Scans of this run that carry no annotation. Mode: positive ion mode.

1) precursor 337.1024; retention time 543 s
m/e,Int.
111.119,17
113.129,10
122.101,11
127.034,11
137.135,8
150.062,8
173.136,10
183.092,10
210.069,9
212.120,6
220.106,7
225.064,11
241.025,7
245.906,8
248.850,8
250.154,7
258.084,11
260.919,10
272.095,6
277.074,8
277.107,13
280.213,6
282.071,7
298.119,13
299.895,10
302.909,6
303.053,7
307.338,6
308.908,24
312.128,11
314.392,9
315.113,15
316.931,11
326.067,8
326.907,8
337.102,100

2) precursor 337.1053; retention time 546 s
m/e,Int.
139.014,9
142.072,6
144.078,4
153.103,12
181.083,8
182.097,7
199.025,8
228.047,8
229.062,7
244.031,8
252.180,6
263.027,9
268.057,7
295.873,5
300.893,11
305.139,7
308.913,6
310.897,5
317.183,10
321.257,15
324.104,9
325.118,9
325.895,12
329.235,8
331.187,8
333.117,8
334.149,8
335.149,7
335.300,11
337.105,100

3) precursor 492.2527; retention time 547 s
m/e,Int.
101.071,1
167.076,1
181.089,2
182.092,2
194.092,2
196.112,4
205.070,1
208.111,1
220.112,14
221.120,3
234.126,12
235.135,9
236.137,4
237.737,1
248.140,1
250.159,100
251.162,18
252.171,7
331.083,1
332.827,1
370.142,1
445.762,1
489.128,1

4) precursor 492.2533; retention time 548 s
m/e,Int.
143.073,1
167.076,1
168.081,1
180.082,2
181.090,2
194.097,2
196.110,5
197.103,1
205.084,2
206.097,2
208.108,1
218.105,2
219.102,1
220.110,13
221.116,2
234.128,17
235.135,19
236.137,5
250.116,3
250.159,100
251.098,1
251.161,18
252.175,3
253.175,1
267.096,1

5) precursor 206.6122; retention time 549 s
m/e,Int.
92.060,3
95.087,9
96.084,5
101.055,6
105.056,4
110.974,11
128.067,7
128.984,11
138.086,7
143.970,5
143.993,4
146.999,8
147.077,9
148.086,6
152.105,5
161.009,4
162.004,9
167.063,5
169.100,5
174.096,6
177.042,5
178.080,6
183.100,7
185.024,6
186.098,8
187.088,4
190.110,4
191.894,7
194.119,6
194.160,5
195.106,28
196.111,4
201.132,6
202.024,5
204.110,100
205.110,6

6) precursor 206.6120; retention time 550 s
m/e,Int.
84.951,8
91.053,7
93.069,10
95.082,11
109.065,12
109.098,20
110.975,22
121.103,19
125.992,15
128.985,21
131.001,17
151.023,8
157.093,10
165.013,10
167.043,20
168.984,11
171.091,13
172.103,15
176.013,8
177.094,12
181.107,23
182.047,24
183.100,11
185.117,10
194.093,11
195.103,57
195.794,17
196.073,7
196.101,15
196.956,13
204.107,100

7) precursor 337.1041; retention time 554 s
m/e,Int.
82.028,14
111.057,11
128.988,10
176.919,6
184.169,5
221.008,8
229.056,5
230.925,14
249.941,10
263.155,12
264.068,8
270.120,10
274.897,12
276.065,6
283.044,7
291.072,8
293.187,8
293.898,9
294.902,12
306.106,11
306.696,12
310.918,9
311.186,26
312.186,6
315.107,19
316.115,13
317.067,6
322.360,7
329.190,10
330.205,9
335.256,5
337.106,100

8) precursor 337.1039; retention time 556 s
m/e,Int.
121.092,7
141.016,3
145.100,11
177.052,5
189.094,7
213.913,6
229.093,6
240.146,9
274.196,10
278.892,4
288.916,6
292.897,8
294.187,5
296.229,5
308.910,10
311.191,21
311.850,14
313.207,9
319.264,6
326.918,6
329.201,16
331.195,4
331.246,6
335.123,16
335.165,6
337.103,100

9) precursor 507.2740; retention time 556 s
m/e,Int.
107.086,9
121.092,8
199.041,9
203.032,14
204.036,14
215.035,19
219.029,12
220.117,9
229.047,14
231.068,13
235.133,12
241.047,12
243.071,25
250.161,27
259.096,18
260.105,17
267.063,15
271.051,19
272.070,9
273.077,18
273.109,8
274.073,8
285.131,8
287.125,9
292.100,8
297.076,8
313.141,9
316.200,8
330.137,8
373.137,9
397.097,9
416.096,9
460.274,8
483.174,11
504.329,9
507.279,100

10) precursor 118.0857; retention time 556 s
m/e,Int.
100.112,7
118.086,100

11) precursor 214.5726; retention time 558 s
m/e,Int.
84.959,8
104.965,14
113.984,10
125.987,13
133.925,14
141.072,12
143.990,12
144.989,18
147.017,15
149.937,19
155.088,11
170.045,14
170.922,8
171.063,13
171.994,11
173.027,10
176.047,15
177.041,8
177.905,9
184.038,12
185.048,19
191.042,15
195.076,11
196.983,15
202.051,10
203.065,58
212.072,100
212.137,12
213.046,10
213.062,10

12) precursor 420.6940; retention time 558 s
m/e,Int.
185.065,2
265.088,2
271.097,2
275.057,2
288.686,2
290.162,2
303.055,2
304.104,2
313.139,3
315.045,3
319.042,3
324.095,2
332.117,28
332.847,3
333.120,4
334.956,2
335.111,2
335.805,2
337.839,3
341.122,100
341.190,2
341.243,2
341.297,3
342.122,12
343.123,4
350.127,37
351.091,2
351.137,5
353.128,6
359.130,3
359.153,2
362.142,4
366.651,3
375.155,9
387.114,5
419.162,3

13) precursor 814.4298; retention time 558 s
m/e,Int.
105.067,2
132.043,2
146.059,2
160.079,2
174.054,7
186.054,6
235.134,2
242.117,9
253.180,2
263.080,2
264.101,5
265.100,2
313.137,4
334.118,3
335.126,6
336.131,3
350.130,2
366.170,32
367.168,4
387.112,2
398.720,3
403.188,15
404.191,4
405.199,2
434.145,2
434.231,100
435.235,16
436.236,2
437.242,3
485.152,2
488.186,6
488.682,4
557.255,2
588.813,2
591.289,3
706.392,2

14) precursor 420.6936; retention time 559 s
m/e,Int.
201.041,1
203.031,2
233.045,1
243.034,2
257.080,2
271.099,1
279.061,2
283.097,1
313.083,2
313.146,5
321.113,1
326.099,1
327.102,1
329.104,3
332.117,26
332.326,2
332.380,2
333.122,3
334.114,1
335.106,2
341.121,100
342.126,10
343.113,3
350.127,45
351.102,3
351.133,2
353.136,2
359.131,4
366.146,3
369.096,2
371.078,2
375.153,3
376.160,2
387.112,4
405.127,1
419.160,4

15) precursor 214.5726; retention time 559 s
m/e,Int.
84.961,8
131.050,13
133.020,6
133.077,5
143.996,5
146.035,7
151.939,7
155.972,6
161.055,6
170.041,6
174.024,6
178.880,6
185.053,15
194.057,13
203.064,85
203.192,7
212.071,100

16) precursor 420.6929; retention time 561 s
m/e,Int.
166.074,2
203.063,1
239.065,2
258.090,2
273.043,3
300.118,2
301.077,3
325.110,2
332.117,24
332.329,2
335.111,3
337.061,2
338.249,2
340.994,2
341.064,3
341.122,100
341.842,2
342.124,6
344.109,2
345.120,2
349.707,2
350.126,35
351.134,6
352.200,2
353.127,2
353.267,2
359.125,2
361.196,2
365.161,2
369.099,2
375.155,2
375.656,2
387.111,5
388.117,2
394.042,2
419.160,6

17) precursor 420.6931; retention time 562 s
m/e,Int.
90.980,9
181.040,9
189.049,8
213.053,15
228.072,8
237.020,7
243.101,11
264.043,7
265.025,8
265.081,8
275.079,8
297.123,10
311.122,8
320.140,8
332.119,44
335.219,10
336.183,8
336.326,10
338.187,8
339.699,9
341.058,8
341.126,100
341.300,12
342.128,17
345.783,7
350.128,49
350.834,9
351.073,9
352.869,10
353.278,20
357.139,9
365.060,8
366.164,8
375.656,17
384.163,10
419.167,38

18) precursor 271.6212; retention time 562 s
m/e,Int.
97.987,7
119.084,5
120.013,6
142.035,5
161.033,5
170.021,7
175.036,10
175.077,7
179.089,5
182.049,6
184.032,5
189.067,6
193.099,5
194.061,35
199.907,8
201.053,10
203.066,86
206.076,8
209.092,7
212.025,6
212.068,100
213.206,6
214.066,7
215.055,5
215.079,12
216.074,5
217.076,5
217.864,6
221.081,10
224.078,29
226.058,10
226.080,29
227.073,11
235.085,11
251.023,6
264.031,7

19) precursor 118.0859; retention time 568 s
m/e,Int.
116.971,7
117.958,26
117.983,6
118.023,4
118.084,100

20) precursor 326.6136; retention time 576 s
m/e,Int.
97.948,29
144.053,22
153.075,22
183.077,23
203.027,45
217.024,28
228.043,23
230.088,24
232.869,23
239.072,60
239.927,24
241.043,39
242.026,24
242.056,25
242.084,24
243.063,39
244.098,27
253.093,42
255.074,47
255.096,37
259.096,55
271.056,30
271.100,79
273.103,35
275.120,25
279.055,41
285.110,22
286.115,23
294.064,28
296.076,53
297.115,100
300.024,29
306.098,51
315.108,85
323.090,28
325.084,24

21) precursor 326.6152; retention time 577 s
m/e,Int.
157.063,30
171.052,20
175.037,22
180.983,20
183.083,19
186.043,20
189.089,22
197.090,27
199.033,28
211.071,36
213.047,21
216.082,19
217.046,20
239.069,100
240.089,30
255.062,27
256.863,19
259.093,30
260.105,20
260.157,20
260.889,19
271.067,42
271.096,35
272.096,28
283.082,22
283.818,23
284.132,27
285.112,84
295.131,22
297.107,67
298.111,25
303.049,20
303.885,43
310.906,20
314.119,42
314.387,20

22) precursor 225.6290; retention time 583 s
m/e,Int.
81.068,12
100.987,6
116.003,11
120.088,8
143.001,8
143.962,8
145.018,6
147.079,8
148.094,10
162.007,9
173.107,8
180.018,7
184.952,5
184.984,5
185.926,6
191.014,4
196.111,34
201.968,7
202.037,9
202.901,16
203.987,6
205.077,6
205.119,100
207.777,6
211.075,7
212.144,16
213.051,7
214.121,47
214.155,10
215.144,4
221.150,6
221.907,11

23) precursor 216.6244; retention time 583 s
m/e,Int.
95.083,9
118.977,21
129.040,18
134.014,7
146.995,7
148.989,10
151.938,23
151.972,10
161.042,21
162.037,12
169.959,11
170.038,12
170.064,17
170.961,9
171.000,12
172.952,9
173.106,12
174.953,9
175.117,12
175.951,6
177.943,10
181.097,15
186.048,14
192.908,20
192.998,6
193.055,14
195.051,30
196.110,22
201.018,9
205.020,7
205.115,100
206.118,12
210.921,20
214.122,89
215.101,13
215.124,12

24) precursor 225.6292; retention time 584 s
m/e,Int.
91.088,6
105.030,13
110.975,11
112.039,10
124.986,5
127.004,8
139.008,7
141.066,6
146.100,9
146.958,7
152.975,8
158.960,6
159.031,5
160.993,7
165.121,10
171.125,7
173.103,8
177.956,5
179.121,9
179.979,5
181.952,10
182.115,23
187.099,11
191.077,7
191.119,16
196.112,23
199.083,8
205.091,20
205.118,63
207.115,10
210.012,6
211.104,7
214.088,9
214.124,100
220.910,6
221.150,7

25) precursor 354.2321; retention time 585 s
m/e,Int.
95.067,6
110.978,5
128.984,9
131.000,5
141.094,7
151.106,6
156.107,7
163.125,5
165.021,5
165.069,5
171.020,5
174.118,5
176.018,6
182.112,8
191.120,10
196.111,15
205.115,11
223.062,5
240.922,5
248.912,5
253.035,5
281.103,5
288.924,8
308.157,6
308.876,5
311.125,5
317.243,7
325.150,7
330.860,5
331.305,16
333.255,6
339.115,6
341.090,5
346.137,5
352.240,6
354.232,100

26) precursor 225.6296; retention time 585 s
m/e,Int.
83.087,9
95.079,15
101.951,11
105.034,8
109.100,8
114.967,10
120.993,9
123.116,21
126.962,7
128.992,11
143.957,5
158.078,8
162.007,8
163.005,7
163.046,10
170.994,11
174.118,12
174.903,8
177.958,21
178.992,10
181.949,18
182.192,9
184.981,9
194.009,7
196.113,30
202.974,5
205.116,100
207.981,4
213.078,8
213.118,10
213.872,12
214.082,14
214.122,72
215.170,4
219.074,11
224.125,12

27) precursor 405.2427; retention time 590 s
m/e,Int.
95.088,7
107.085,11
109.101,8
121.103,8
131.049,16
133.101,3
135.114,3
137.133,5
149.132,7
161.059,6
161.147,4
175.031,4
175.050,4
189.056,24
203.075,9
243.102,11
255.101,45
256.101,6
257.115,4
269.119,30
272.091,3
281.114,8
283.130,4
293.122,4
294.134,3
295.042,4
309.149,5
332.119,4
373.049,3
374.789,4
379.073,3
386.317,3
393.839,4
396.733,4
403.186,100
405.241,28

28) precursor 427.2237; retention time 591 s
m/e,Int.
203.040,10
203.075,9
229.075,13
268.064,9
269.914,9
283.098,11
284.105,12
293.125,10
301.193,10
307.136,10
310.066,10
313.003,10
319.871,10
326.153,14
340.115,19
350.893,12
359.839,10
360.855,13
363.926,10
376.826,10
380.337,11
380.894,9
381.011,9
381.202,70
382.211,34
382.803,9
383.835,11
386.059,9
387.261,10
396.244,10
407.375,14
407.674,20
410.252,9
417.135,12
422.231,14
427.226,100

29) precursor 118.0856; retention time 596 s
m/e,Int.
116.971,11
117.958,13
118.085,100

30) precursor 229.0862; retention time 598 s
m/e,Int.
75.939,5
91.956,3
117.074,3
125.130,3
128.063,2
131.048,2
141.069,5
142.964,3
143.045,2
144.044,3
145.088,3
145.950,2
148.055,4
159.045,4
159.086,4
160.043,2
163.033,2
169.066,2
173.055,4
175.038,19
183.074,3
185.060,2
186.956,4
186.979,4
187.020,4
187.035,3
188.055,4
189.059,3
202.094,2
206.942,2
213.054,6
214.034,3
214.059,12
226.955,3
229.083,100

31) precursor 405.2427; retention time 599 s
m/e,Int.
81.069,7
107.086,6
131.049,13
132.053,9
159.046,13
163.150,36
164.149,12
176.078,5
189.054,81
190.055,15
201.051,10
203.069,28
215.071,10
215.181,9
216.068,5
243.103,16
249.057,5
255.102,100
267.105,11
269.116,38
270.069,5
270.120,9
271.134,7
281.115,17
295.133,7
309.150,5
310.154,5
319.914,4
323.161,14
324.074,6
324.809,5
340.843,5
367.332,6
385.651,6
403.184,6
405.242,52

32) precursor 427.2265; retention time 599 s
m/e,Int.
121.030,5
172.126,4
181.087,5
194.095,4
210.132,4
228.062,6
243.168,5
260.991,4
264.876,4
284.037,6
288.915,5
297.116,4
299.963,5
302.238,7
306.358,6
312.826,5
312.883,4
313.145,10
323.051,6
327.185,5
330.971,4
344.796,6
350.113,5
359.313,4
360.107,5
361.115,7
368.135,4
372.672,6
376.657,11
377.159,4
380.390,4
381.202,12
386.143,5
393.162,4
394.143,5
427.223,100

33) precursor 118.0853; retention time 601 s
m/e,Int.
116.963,4
116.979,5
117.980,13
118.014,11
118.086,100

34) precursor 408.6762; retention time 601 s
m/e,Int.
81.019,32
94.028,10
95.038,10
107.082,13
131.044,12
136.046,9
147.117,10
150.090,12
163.134,9
164.108,15
172.059,15
194.153,12
206.118,18
213.058,9
220.164,10
221.173,100
223.179,11
230.919,15
250.181,29
251.185,18
252.183,9
263.203,15
266.175,39
266.838,17
267.128,11
293.060,13
306.942,20
325.904,12
334.296,9
338.018,17
361.965,14
371.155,9
371.242,11
392.926,12
398.744,10
406.365,12

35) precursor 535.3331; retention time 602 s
m/e,Int.
133.101,2
168.077,2
181.086,6
182.093,4
183.101,3
196.112,19
197.113,4
200.948,2
212.114,2
214.122,2
220.113,3
234.125,2
235.135,4
250.158,29
251.160,3
252.175,100
253.178,21
256.046,2
256.069,2
282.151,3
286.182,2
337.110,2
348.181,2
350.225,2
351.215,3
388.186,2
407.217,2
445.254,6
463.273,5
477.263,2
508.864,2
517.328,4
518.329,3
532.307,7
533.311,8
535.334,9

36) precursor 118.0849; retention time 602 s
m/e,Int.
76.931,23
114.016,6
114.999,6
118.085,100

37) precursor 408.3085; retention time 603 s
m/e,Int.
81.019,7
94.026,21
105.031,8
122.058,9
151.099,5
166.087,7
198.762,9
207.154,11
221.176,100
222.135,6
222.169,15
233.929,8
246.947,6
249.172,10
250.178,49
251.175,6
262.990,6
266.172,28
267.170,6
269.142,5
288.080,6
294.874,5
295.182,5
313.210,5
315.740,9
333.833,9
356.837,8
362.310,13
362.843,5
363.309,9
364.262,6
388.216,9
391.333,9
393.196,6
405.692,6
406.288,16

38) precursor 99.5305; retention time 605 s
m/e,Int.
88.004,37
97.006,100
97.028,25
97.523,45
99.530,64

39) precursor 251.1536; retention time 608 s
m/e,Int.
109.099,7
110.976,8
112.973,3
128.987,10
139.094,3
146.996,7
152.087,4
153.113,3
154.098,5
156.061,4
160.103,7
163.151,7
165.006,5
165.067,3
166.014,3
171.094,4
178.121,4
180.077,7
186.094,4
199.045,3
201.125,6
206.111,3
214.118,5
219.133,50
219.779,3
224.875,3
228.137,100
228.746,4
234.999,3
235.055,3
235.133,5
237.143,11
239.051,3
240.147,5

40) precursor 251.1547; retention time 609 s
m/e,Int.
97.021,2
110.978,4
119.059,3
123.112,4
124.106,3
135.012,3
137.057,2
147.000,5
149.000,2
160.102,2
170.960,2
174.114,3
196.110,3
201.941,2
205.120,4
210.267,3
214.124,5
215.107,2
215.840,3
219.134,23
220.144,4
220.218,3
226.108,2
227.838,3
228.137,100
229.089,2
229.138,7
231.289,3
238.016,3
244.796,2

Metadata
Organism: Citrus sinensis
MS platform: maXis 4G
Preparation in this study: Ethanol extraction of leaf, budwood and root tissue; LC-MS/MS on a Bruker maXis 4G qTOF; ethanol blanks run on plates.
Study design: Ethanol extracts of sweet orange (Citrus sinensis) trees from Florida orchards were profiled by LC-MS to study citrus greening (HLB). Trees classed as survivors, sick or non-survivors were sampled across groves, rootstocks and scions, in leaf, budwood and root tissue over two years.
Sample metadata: extract: ethanol; health: Survivor; material: Roots; disease rating: 2; strain: Hamlin scion; genotype: rootstock Swingle; setting: orchard grove
Title: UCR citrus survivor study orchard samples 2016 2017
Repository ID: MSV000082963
